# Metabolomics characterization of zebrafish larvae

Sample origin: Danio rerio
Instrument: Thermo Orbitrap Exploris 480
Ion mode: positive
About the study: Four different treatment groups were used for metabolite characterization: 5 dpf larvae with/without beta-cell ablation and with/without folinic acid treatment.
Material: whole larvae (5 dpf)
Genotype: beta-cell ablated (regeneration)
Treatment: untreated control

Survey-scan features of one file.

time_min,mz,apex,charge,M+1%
2.76,297.036,1.2e5,-,-
2.76,201.112,1.1e5,-,-
2.76,238.180,9.2e4,-,-
2.76,299.148,7.4e4,-,-
2.76,112.051,6.5e4,-,-
2.77,651.535,6.2e5,-,-
2.77,159.113,5.4e5,-,-
2.77,750.471,4.6e5,1,45
2.77,87.625,3.0e5,-,-
2.77,294.191,2.7e5,-,-
2.77,174.149,2.6e5,-,-
2.77,215.128,2.6e5,-,-
2.77,218.139,2.1e5,-,-
2.77,294.155,1.9e5,-,-
2.77,307.071,1.8e5,-,-
2.77,862.632,1.8e5,-,-
2.77,316.212,1.8e5,-,-
2.77,472.281,1.8e5,1,38
2.77,388.227,1.7e5,1,35
2.77,556.254,1.7e5,1,41
2.77,724.455,1.6e5,1,53
2.77,87.736,1.3e5,-,-
2.77,190.090,1.3e5,-,-
2.77,281.196,1.3e5,-,-
2.77,184.170,1.2e5,-,-
2.77,338.217,1.2e5,-,-
2.77,296.295,1.1e5,-,-
2.77,808.547,1.1e5,1,71
2.77,768.481,1.0e5,-,-
2.77,596.127,1.0e5,-,-
2.77,156.138,1.0e5,-,-
2.77,219.113,1.0e5,-,-
2.77,850.520,9.2e4,1,55
2.77,468.213,8.3e4,-,-
2.77,416.155,7.7e4,-,-
2.77,277.129,7.6e4,-,-
2.77,501.358,7.4e4,2,44
2.77,800.617,7.0e4,-,-
2.77,117.091,7.0e4,-,-
2.77,467.160,6.7e4,-,-
